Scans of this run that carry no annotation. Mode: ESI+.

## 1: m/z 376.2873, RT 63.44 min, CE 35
110.9895:5 119.1088:6 181.0870:17 182.9470:10 200.9334:6 224.8886:6 227.1827:8 242.2196:6 271.3375:6 298.9509:14 301.0261:10 312.2512:8 313.1760:22 324.8939:13 327.2478:17 330.2760:10 331.2695:8 334.7107:26 340.9604:59 344.6982:13 358.2419:78 359.0191:100

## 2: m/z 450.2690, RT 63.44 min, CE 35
151.0522:6 243.2146:7 271.2658:9 272.1916:5 319.2221:3 327.1941:3 331.4127:3 349.2200:5 352.3040:6 363.4180:7 393.0047:6 397.2221:5 401.4354:16 405.0676:5 405.9256:3 408.7073:7 412.8834:3 413.9250:10 415.2080:100 431.4192:4 432.3905:35 433.1581:27

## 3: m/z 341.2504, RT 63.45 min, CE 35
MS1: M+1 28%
121.0506:2 135.0552:4 149.0088:3 209.0095:3 247.2429:4 305.2477:7 323.2651:100 324.3751:6

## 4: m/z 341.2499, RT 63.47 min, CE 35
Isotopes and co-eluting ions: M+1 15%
107.0148:2 121.0210:3 122.9573:2 134.9962:4 146.9619:3 209.1036:3 211.0363:2 247.2703:3 305.2556:3 323.2234:100 324.1971:8

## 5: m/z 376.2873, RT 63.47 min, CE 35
122.9560:16 130.8550:6 199.0589:6 210.8857:6 226.1580:14 234.0787:7 256.0949:6 266.2894:9 273.0358:8 288.3416:11 294.9383:11 317.1448:6 319.0100:6 330.2827:14 331.3144:13 334.7014:44 341.1675:46 345.0977:10 346.8710:18 358.2961:100 359.1422:75 368.0517:13

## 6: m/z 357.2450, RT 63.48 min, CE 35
212.8747:2 269.0986:5 282.9561:3 321.3937:6 339.3228:100

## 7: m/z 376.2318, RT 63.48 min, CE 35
138.9677:20 154.9579:35 166.9532:23 173.1547:28 203.1720:23 213.1803:23 225.1962:49 227.2387:24 267.2378:17 277.2115:26 286.7977:19 299.0248:41 313.0348:43 316.2786:76 318.2522:31 319.0657:21 327.2572:54 329.8985:75 331.0544:15 334.9398:34 340.7166:100 344.8690:32

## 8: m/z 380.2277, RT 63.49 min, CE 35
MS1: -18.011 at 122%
123.0647:7 137.1714:13 152.8554:8 181.9983:6 189.1801:8 202.0152:5 239.8239:8 249.2891:6 279.0768:7 280.2011:6 290.0963:12 295.9034:13 317.9661:11 322.1971:20 334.2198:13 338.8076:14 344.4186:8 348.3687:15 360.2221:7 362.3892:100 363.3059:36 371.2907:14

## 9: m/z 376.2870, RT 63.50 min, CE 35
110.9408:9 122.9321:7 132.1579:6 136.9854:10 139.1508:8 159.0784:6 186.9683:7 190.8919:5 196.0821:8 251.1984:8 257.3008:6 313.0955:9 325.3117:8 327.3442:20 330.2126:28 340.9950:79 343.0521:6 344.8277:7 352.2074:9 355.8568:18 358.3184:72 359.0003:100

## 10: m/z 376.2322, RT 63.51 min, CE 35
130.9618:14 138.1791:9 215.0141:8 227.2407:8 255.1831:11 269.2280:11 271.0010:8 280.9987:7 299.1372:18 305.2145:8 313.1538:20 316.2589:10 319.0621:19 323.1788:8 325.2354:7 327.3759:13 330.2557:11 331.2724:9 334.7385:28 341.1934:100 358.2931:67 359.0940:94

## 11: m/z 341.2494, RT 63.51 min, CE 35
108.9604:2 120.9838:3 135.0014:2 169.1334:3 247.2530:4 253.1388:2 305.3021:5 323.2581:100 324.2287:7

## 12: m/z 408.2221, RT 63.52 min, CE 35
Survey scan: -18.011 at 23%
122.9036:5 132.9953:2 154.9804:3 168.9302:10 171.2118:4 178.9909:3 237.0967:3 237.9488:3 262.9918:4 287.1455:3 314.2324:2 317.0521:3 345.2713:3 349.8685:8 362.1795:8 363.3127:9 372.3902:5 373.4365:4 377.6920:9 389.3893:14 390.3696:100 391.1355:8

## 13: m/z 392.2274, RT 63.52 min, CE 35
123.0022:6 137.0289:10 148.9751:100 150.0202:55 166.9953:22 168.0767:10 169.1117:5 261.1424:10 279.1363:19 280.1186:13 294.9764:4 315.2018:6 328.9716:6 332.2262:5 334.1881:5 341.3647:8 343.0688:6 356.2438:18 357.0441:9 368.8763:4 374.2434:37 374.9953:12

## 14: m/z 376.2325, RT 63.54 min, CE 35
136.9557:9 139.1062:20 146.9358:11 155.1908:7 166.1650:9 169.0274:11 214.0356:10 225.0443:14 226.0246:7 245.1643:11 248.2144:7 299.2071:7 301.0827:14 319.3401:14 327.3176:18 334.8563:9 341.2095:61 344.4109:8 345.8323:22 358.0937:75 359.0095:100 367.6879:40

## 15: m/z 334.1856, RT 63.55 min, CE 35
96.9984:24 100.9142:14 111.1057:11 113.0663:27 114.9549:29 123.0454:14 148.9807:29 154.8591:22 169.0441:38 170.8283:15 204.0439:11 224.8184:21 229.0140:12 241.0257:15 257.1704:13 267.2079:13 270.8039:12 285.0065:14 289.0342:13 299.0948:21 315.9151:74 316.8144:100

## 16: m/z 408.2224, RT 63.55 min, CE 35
153.1264:2 155.0251:4 165.1220:2 167.1451:3 169.0572:7 171.0552:5 212.9441:4 266.2394:2 268.9854:4 319.2754:4 327.0566:3 334.0769:6 345.3209:4 349.3499:3 350.1577:4 356.1976:4 364.8416:5 390.1831:100 391.2624:18

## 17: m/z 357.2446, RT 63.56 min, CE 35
208.9495:3 263.2039:2 321.3321:9 329.0344:2 339.2998:100

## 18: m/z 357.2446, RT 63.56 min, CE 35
197.0840:5 219.8626:5 232.1590:3 248.2140:3 263.0084:3 271.1893:8 276.0309:4 300.0194:3 301.1476:2 313.1857:14 318.0977:2 323.3893:3 341.1991:100 342.2361:7 350.8009:3

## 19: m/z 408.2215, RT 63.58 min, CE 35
137.0336:5 155.1938:3 169.1785:2 186.8402:3 223.0284:4 239.1613:4 257.1621:3 259.1801:2 266.8262:3 280.1364:2 341.2209:4 350.2427:4 355.2242:2 372.4276:3 390.4055:100

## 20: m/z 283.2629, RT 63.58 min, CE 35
94.9900:10 109.0757:6 121.0430:5 123.0624:6 135.0818:12 149.1705:10 151.1448:4 154.9261:3 165.1239:3 168.9686:3 177.1444:7 185.1219:2 209.0702:6 225.0513:4 237.1645:4 242.0527:3 247.2730:25 265.0966:100 266.9844:5 268.0369:2

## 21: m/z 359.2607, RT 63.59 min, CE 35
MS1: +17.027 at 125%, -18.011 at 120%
133.1031:6 149.1416:2 210.9981:3 225.0580:4 241.2762:2 251.3151:8 269.3036:3 271.1351:5 277.2997:3 296.3499:7 304.9898:4 313.3801:11 317.7038:4 323.2771:8 328.1071:5 341.2136:100 342.0644:2 355.2664:4

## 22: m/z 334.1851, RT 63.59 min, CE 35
96.9657:14 100.9955:14 108.9531:35 111.0276:11 112.9360:19 122.9748:15 130.9725:11 146.9271:12 148.9589:12 155.0207:28 165.2034:17 166.9616:18 169.0648:66 170.7945:29 245.2555:12 257.0381:13 266.9373:21 285.1395:26 287.8708:16 298.7313:33 316.2118:100 317.0646:65

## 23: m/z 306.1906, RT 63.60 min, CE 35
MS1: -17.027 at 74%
96.9732:11 112.9088:7 123.1254:9 139.1487:11 141.0228:6 152.9736:10 157.0006:6 168.1474:5 169.1049:8 242.8383:8 248.1149:18 254.7882:7 258.9695:5 260.1400:12 264.2018:16 265.0002:29 271.2589:31 275.8438:16 288.0124:82 288.8971:100 290.1534:8 296.8340:10

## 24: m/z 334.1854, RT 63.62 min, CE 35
101.0028:30 108.9979:58 110.9945:28 115.0212:25 123.1258:20 131.0264:22 139.0690:29 141.0349:28 148.9791:39 166.9946:54 169.0852:48 171.1683:31 195.0681:18 199.0002:28 204.0488:21 267.0851:26 284.9807:20 288.0432:21 299.0530:53 315.0761:16 316.2482:100 317.1108:76

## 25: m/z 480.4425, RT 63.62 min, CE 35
181.1864:12 278.1350:8 308.1221:24 311.3244:18 341.3593:17 345.7470:14 349.3860:12 350.2204:22 373.2396:11 375.3646:9 406.2681:11 419.2008:34 420.1564:66 422.3622:19 423.3468:12 433.1964:9 445.0046:24 447.1474:17 456.7524:19 462.2292:100 463.1102:15 464.4893:9

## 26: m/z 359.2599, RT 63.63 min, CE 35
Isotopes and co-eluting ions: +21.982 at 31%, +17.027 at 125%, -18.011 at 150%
110.9173:3 185.1696:2 191.0571:2 223.2216:3 227.0454:2 239.0994:3 244.2993:5 250.9729:2 255.2301:4 270.9636:7 285.2472:2 286.8670:4 299.2723:8 316.1819:3 323.1165:10 326.2717:4 341.2705:100

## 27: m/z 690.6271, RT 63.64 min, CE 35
310.3391:10 399.6575:76 401.1542:13 412.9148:23 427.3792:15 443.2804:15 448.4854:32 457.4559:15 519.9980:11 578.4196:9 601.4303:52 643.8619:17 655.1716:42 672.1873:100 673.3384:13

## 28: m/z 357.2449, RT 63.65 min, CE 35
196.9308:2 315.9627:2 321.1905:10 339.2563:100

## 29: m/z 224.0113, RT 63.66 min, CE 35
98.0016:2 151.9109:5 153.1322:3 165.0407:3 178.0704:4 180.1731:4 182.9134:100 200.8356:8 205.0891:3 206.1072:7 207.1294:50 208.1442:29 209.0764:3 209.8906:2

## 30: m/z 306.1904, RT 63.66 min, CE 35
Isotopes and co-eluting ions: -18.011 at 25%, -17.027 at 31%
108.9998:9 112.9528:15 164.9581:5 167.0482:5 168.8507:12 184.9347:7 194.1275:6 203.8476:6 208.2511:6 246.9244:5 253.0588:5 256.9513:9 260.0540:21 261.1032:13 263.8641:6 265.0525:63 270.8796:12 274.8900:14 276.1436:15 282.9203:6 288.1625:83 289.1116:100

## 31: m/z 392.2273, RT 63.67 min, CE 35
112.9702:9 122.8887:8 148.9347:100 149.9657:48 167.0636:33 168.0114:10 211.0989:6 224.2134:8 275.7488:6 278.8647:27 279.8403:34 305.3019:5 309.1589:4 314.3464:4 315.2756:9 317.9207:4 320.0797:4 332.9462:4 343.1359:8 357.2874:9 374.1791:24 375.2067:21

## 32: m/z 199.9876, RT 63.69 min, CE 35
158.8607:100

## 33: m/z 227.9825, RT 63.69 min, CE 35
175.1355:3 186.8421:100 193.1743:5 207.0151:3 209.1016:5 210.1696:9 211.1520:7

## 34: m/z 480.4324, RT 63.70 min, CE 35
138.1381:11 139.0067:12 190.8897:11 216.9342:10 298.9744:16 322.3740:16 348.3965:24 371.0430:36 398.1395:10 404.2180:18 416.8497:17 420.1279:59 421.2128:23 422.2110:25 423.3695:12 430.3954:10 434.4574:26 436.4969:32 444.5295:33 448.4216:21 462.1880:100 463.0351:77

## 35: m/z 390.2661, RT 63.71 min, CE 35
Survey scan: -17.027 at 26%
121.1110:8 137.1504:8 139.0329:8 156.8617:21 165.0844:10 218.8865:9 221.8250:10 225.2007:13 226.2406:11 295.1315:20 323.2792:23 325.0339:22 337.3786:17 341.1739:100 342.7260:10 344.7211:9 348.9092:8 353.9598:17 359.1605:60 372.3553:94 373.2201:42 381.8214:9

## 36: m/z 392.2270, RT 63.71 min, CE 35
138.9027:4 149.0240:100 149.9718:45 157.1361:4 167.1078:25 168.0672:6 171.1273:4 241.0776:4 260.0295:7 261.2348:13 262.0558:6 279.1598:7 280.1301:10 298.7597:4 303.0182:6 342.7355:8 343.3946:6 345.2156:5 356.8155:5 374.0411:23 374.9829:13 376.1122:4

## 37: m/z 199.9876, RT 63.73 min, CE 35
158.8289:100 182.0511:3

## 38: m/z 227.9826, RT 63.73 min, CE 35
169.1360:3 175.1134:4 186.8862:100 193.0335:8 209.1520:8 210.1227:9 211.1117:11

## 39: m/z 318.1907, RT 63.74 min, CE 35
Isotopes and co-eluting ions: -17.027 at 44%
156.8788:8 168.9467:5 182.9994:3 209.1066:2 226.8269:6 238.9896:3 241.0213:4 254.7119:3 259.8651:3 261.1393:2 262.2282:3 267.2558:5 269.1612:6 276.8502:4 283.1434:7 286.9147:3 300.3214:50 301.0747:100

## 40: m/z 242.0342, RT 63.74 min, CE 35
106.9473:7 112.9979:7 127.0658:7 134.9294:5 149.0403:43 157.1100:10 181.0113:11 182.8572:23 186.0925:6 194.8338:14 195.9374:34 198.9859:21 205.1101:6 206.0380:6 211.1566:6 211.9213:15 214.0946:17 218.8852:8 223.2137:74 224.1886:100 225.1645:25 233.0668:7

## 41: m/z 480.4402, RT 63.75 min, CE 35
241.1897:10 247.1199:18 253.7708:12 307.1205:14 328.8142:12 338.0077:14 346.3933:13 349.7522:12 368.0847:11 374.6599:10 379.2845:12 385.2372:13 393.3663:12 406.9078:11 410.2948:29 420.1935:12 422.3360:42 435.2184:12 439.2215:29 444.8418:38 462.1553:100 463.0815:61

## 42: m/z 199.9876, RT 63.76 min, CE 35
82.9299:2 97.9520:2 110.9757:2 158.9557:100 181.0959:2 182.0973:2

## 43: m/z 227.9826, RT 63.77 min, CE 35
94.9942:5 169.0954:7 170.0434:3 175.0336:7 185.1965:2 187.0022:100 191.1164:4 192.1093:2 193.0852:13 207.2397:5 209.1096:9 210.1532:16 211.1762:21

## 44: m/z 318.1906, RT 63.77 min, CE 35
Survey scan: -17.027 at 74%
96.9918:2 99.0172:3 113.0287:2 136.9761:3 156.9284:4 172.8526:2 182.9980:4 241.0821:6 258.1603:4 267.3132:3 269.0362:5 282.3409:4 282.9955:11 287.1841:3 300.1511:32 300.9460:100 306.2495:3

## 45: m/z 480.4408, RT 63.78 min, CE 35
138.9911:7 154.9493:18 173.0779:10 183.0870:18 201.1572:8 222.1930:12 249.1569:8 253.2700:43 267.1840:8 307.2289:11 323.9581:8 370.0910:8 383.2280:22 388.8355:20 419.9127:9 421.3647:10 422.3920:7 423.1338:7 438.7539:17 445.2368:39 462.3461:100 463.2745:75

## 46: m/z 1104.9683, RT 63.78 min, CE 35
1074.7805:98 1078.9785:100

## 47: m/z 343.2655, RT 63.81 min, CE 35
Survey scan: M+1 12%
307.2676:3 325.2725:100

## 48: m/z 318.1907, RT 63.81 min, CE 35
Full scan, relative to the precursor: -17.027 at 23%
96.9412:3 112.9611:5 169.0185:8 182.9451:5 210.9843:2 242.8590:4 254.9547:3 260.0920:3 265.1559:3 267.3121:2 268.9384:3 272.1881:3 272.8072:3 283.0954:11 286.9714:5 299.0398:5 300.1630:20 300.8963:100

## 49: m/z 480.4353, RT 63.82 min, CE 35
235.1217:16 254.9226:11 264.3083:14 281.2129:22 308.1898:21 310.3678:11 316.6880:17 337.3776:24 373.0032:28 392.4840:13 402.3151:11 417.1591:15 420.4149:15 423.3958:33 426.9494:17 435.0594:58 435.9216:32 439.0260:33 444.1917:16 445.3728:32 462.3643:100 463.2351:29

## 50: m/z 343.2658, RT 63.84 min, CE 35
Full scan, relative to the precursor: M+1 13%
307.2838:3 325.2476:100

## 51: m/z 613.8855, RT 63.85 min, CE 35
176.8311:9 225.0424:7 253.0771:24 309.3847:7 353.1379:6 366.3458:8 399.3119:24 400.4913:8 412.2935:7 425.1910:16 439.2542:39 481.9651:8 500.5098:18 527.4464:21 553.4571:15 567.1918:14 570.4933:11 573.0779:13 578.1599:11 585.4486:15 595.4653:100 596.5036:14

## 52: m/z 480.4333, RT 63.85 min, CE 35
152.9651:29 221.0858:25 246.2939:35 279.3094:49 324.0898:21 325.2234:36 341.1017:32 353.2809:25 359.0331:24 402.2202:36 421.2415:85 423.1065:29 426.7276:43 433.6704:44 434.8847:25 444.0878:34 444.7342:21 445.4290:20 453.7451:48 462.3780:100 463.3487:90 463.9575:26

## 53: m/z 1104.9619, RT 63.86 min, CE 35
1043.5305:100 1047.0898:45 1057.6447:29 1084.4121:100

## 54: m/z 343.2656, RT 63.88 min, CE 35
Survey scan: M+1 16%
307.2192:2 325.2340:100

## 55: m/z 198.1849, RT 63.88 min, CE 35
67.0605:17 69.0020:51 71.9889:23 78.9495:29 80.9649:44 82.9211:96 84.9977:13 86.0089:19 92.9713:38 94.9602:44 96.9413:100 99.9989:43 107.0057:67 109.0061:11 111.0455:36 113.9697:32 121.0931:52 124.9912:15 128.1145:39 162.9990:19 180.0529:27 181.0735:16

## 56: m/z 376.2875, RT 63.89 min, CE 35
122.9758:7 133.0448:5 144.8358:5 150.9639:5 152.9511:15 159.1164:6 178.0849:5 186.9088:9 227.1290:9 241.1664:13 261.2061:9 293.0902:11 313.0616:13 317.1682:17 318.1826:8 327.1117:9 334.9626:14 340.1590:5 341.1577:29 353.3740:7 358.3308:100 359.2040:43

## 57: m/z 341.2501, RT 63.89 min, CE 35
121.0222:3 135.0859:4 161.0530:4 175.0104:3 209.0903:3 247.2543:6 295.2087:4 299.8087:2 305.1082:6 323.1898:100 324.2850:4

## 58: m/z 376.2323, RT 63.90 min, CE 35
120.9629:6 122.9760:6 138.8831:11 168.8955:29 174.0997:9 194.9664:6 257.0733:9 265.0040:7 270.2074:6 292.8030:12 302.1911:7 312.0112:17 323.3159:7 326.9592:23 331.1765:16 333.9130:14 334.8293:34 341.0021:42 345.2415:25 347.9208:9 358.1566:100 358.9343:63

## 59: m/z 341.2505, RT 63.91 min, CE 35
109.0716:3 121.0687:2 149.1669:4 165.0723:2 245.1790:2 299.2371:3 305.3172:5 323.2152:100 324.2741:4

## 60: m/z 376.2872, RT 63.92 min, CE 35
120.9768:7 123.0294:8 155.0264:11 164.9794:14 169.1212:11 183.0416:12 196.8574:8 229.1702:10 241.2829:22 255.1028:7 292.8765:9 305.8347:9 306.7615:10 313.1547:22 319.2865:10 327.2635:23 330.3835:18 334.8569:12 341.2396:100 345.0577:13 358.2523:88 359.2168:63

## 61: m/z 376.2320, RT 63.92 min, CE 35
110.9288:15 116.9666:11 123.1520:11 152.0322:7 164.8909:24 168.9744:9 180.9841:7 246.2218:10 257.1783:7 269.1338:17 280.1998:8 281.2331:8 292.2137:6 302.1464:6 312.9794:14 317.2883:7 327.3812:13 331.0014:11 334.6774:30 340.7857:42 358.2311:100 359.1480:93

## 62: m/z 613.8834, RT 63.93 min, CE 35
203.1148:18 222.8064:18 281.0042:17 293.0863:25 337.7524:17 341.3452:39 358.1118:42 369.6863:19 388.3585:17 394.6867:22 439.1511:26 455.3155:21 457.5084:18 483.4683:25 519.3997:16 525.3722:49 553.8727:37 559.2088:17 568.0651:100 570.8495:26 573.1010:33 595.3328:99

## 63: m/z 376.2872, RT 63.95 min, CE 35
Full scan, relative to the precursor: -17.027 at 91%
108.9271:18 113.0035:13 181.0478:12 227.1919:14 260.7208:9 281.2356:10 283.7126:15 295.2050:10 301.3531:20 307.1629:8 312.9818:24 317.2337:21 318.2797:8 330.8002:18 334.1972:8 340.2504:21 341.1337:29 345.0380:11 349.0263:8 352.9078:9 358.3517:100 359.0360:92

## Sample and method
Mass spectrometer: LTQ-FT (Thermo Fisher Scientific)
Sample: blank or medium control
Study: LC-MS analysis of parsley
